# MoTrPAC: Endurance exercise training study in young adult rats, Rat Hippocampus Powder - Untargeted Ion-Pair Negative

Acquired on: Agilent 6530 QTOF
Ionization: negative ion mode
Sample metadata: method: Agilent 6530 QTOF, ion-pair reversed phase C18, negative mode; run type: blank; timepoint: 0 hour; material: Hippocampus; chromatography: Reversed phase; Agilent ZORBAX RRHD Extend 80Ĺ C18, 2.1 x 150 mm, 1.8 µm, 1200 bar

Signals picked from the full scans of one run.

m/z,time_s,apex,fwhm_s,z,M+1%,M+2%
1038.019,971,2.8e3,73,-,-,-
911.764,972,1.1e4,94,-,-,-
366.227,972,3.3e3,9,1,35,-
363.252,972,2.8e3,11,-,-,-
826.787,974,1.0e4,94,-,-,-
982.991,979,1.4e5,5,1,21,5
980.016,979,7.7e4,4,1,23,4
492.319,982,2.1e3,12,1,36,-
470.262,986,7.0e3,9,1,42,12
978.595,992,2.5e4,7,1,65,23
915.599,993,1.5e4,8,1,61,26
822.605,994,4.0e3,28,-,-,-
1076.498,997,2.1e3,33,-,-,-
906.545,998,2.5e3,51,-,-,-
764.554,999,1.3e4,66,-,-,-
822.591,1001,4.4e3,13,-,-,-
762.538,1002,2.7e3,4,-,-,-
417.323,1003,3.0e3,8,-,-,-
765.557,1007,6.9e3,64,-,-,-
768.526,1008,2.1e3,29,-,-,-
821.567,1009,9.1e3,62,-,-,-
793.536,1011,1.0e4,48,-,-,-
767.526,1011,3.8e3,57,-,-,-
878.513,1014,2.9e3,53,-,-,-
850.540,1016,2.5e3,35,-,-,-
819.589,1017,4.3e3,26,-,-,-
817.578,1017,2.2e3,35,-,-,-
283.264,1021,5.2e4,8,1,25,3
365.268,1021,1.7e4,8,1,25,6
368.242,1021,1.6e4,8,1,31,-
951.896,1021,1.5e4,9,1,75,33
589.518,1021,8.2e3,7,1,43,9
447.271,1021,6.2e3,9,1,30,-
567.536,1021,5.4e3,7,1,41,-
762.568,1021,3.8e3,8,-,-,-
453.219,1021,3.2e3,9,-,-,-
532.247,1021,2.9e3,8,1,34,-
529.274,1021,2.2e3,9,-,-,-
450.246,1022,6.9e3,10,1,21,-
535.222,1022,2.2e3,8,-,-,-
1011.858,1024,2.3e3,10,1,67,-
862.568,1026,1.2e4,34,-,-,-
886.580,1027,4.3e3,17,-,-,-
713.627,1027,2.1e3,24,-,-,-
847.561,1028,2.2e3,10,-,-,-
947.546,1029,2.9e3,32,-,-,-
861.563,1031,2.5e4,34,-,-,-
409.311,1033,4.2e3,8,1,41,-
883.611,1035,1.4e4,17,-,-,-
941.568,1035,2.9e3,6,-,-,-
858.584,1036,1.9e4,32,-,-,-
820.604,1036,2.4e3,23,-,-,-
944.530,1037,8.0e3,26,1,53,-
847.574,1037,2.7e3,5,-,-,-
956.637,1039,3.6e3,36,-,-,-
808.599,1041,9.4e4,29,-,-,-
859.549,1041,4.2e4,26,1,53,-
727.645,1041,3.5e4,41,-,-,-
789.613,1041,1.5e4,31,-,-,-
883.590,1042,1.7e4,6,-,-,-
886.570,1042,1.2e4,22,-,-,-
734.511,1042,5.5e3,38,-,-,-
741.648,1042,4.5e3,43,-,-,-
820.616,1042,2.5e3,18,-,-,-
847.563,1042,2.3e3,4,1,54,-
804.639,1043,1.0e4,46,-,-,-
792.585,1044,1.8e4,49,-,-,-
819.599,1044,4.9e3,6,-,-,-
885.566,1045,2.0e4,22,-,-,-
880.573,1045,1.3e4,15,1,60,-
809.601,1046,5.8e4,30,1,54,20
667.625,1046,5.2e4,41,1,58,-
727.592,1046,2.3e4,28,1,66,-
728.648,1046,2.1e4,41,1,42,-
124.984,1046,1.4e4,197,-,-,-
884.548,1046,9.1e3,8,-,-,-
840.576,1046,7.2e3,35,1,65,-
706.555,1046,4.2e3,22,-,-,-
872.574,1046,3.8e3,29,-,-,-
763.545,1046,3.1e3,8,-,-,-
856.571,1047,3.8e4,24,-,-,-
882.610,1047,2.4e4,33,-,-,-
884.606,1047,1.2e4,29,-,-,-
865.592,1047,1.0e4,22,1,88,51
807.621,1047,8.6e3,35,-,-,-
761.582,1047,7.7e3,62,-,-,-
818.592,1047,7.5e3,58,-,-,-
730.621,1048,8.2e4,42,1,56,23
790.580,1048,4.1e4,54,1,57,-
943.582,1048,4.3e3,32,-,-,-
701.594,1048,3.3e3,28,-,-,-
787.609,1049,4.0e4,28,1,61,-
860.593,1049,1.7e4,17,-,-,-
868.568,1049,1.6e4,23,-,-,-
863.576,1049,1.4e4,25,-,-,-
822.609,1049,1.4e4,28,1,57,-
669.629,1049,1.2e4,40,-,-,-
805.633,1049,1.1e4,41,-,-,-
887.576,1049,8.4e3,24,-,-,-
704.573,1049,5.2e3,30,-,-,-
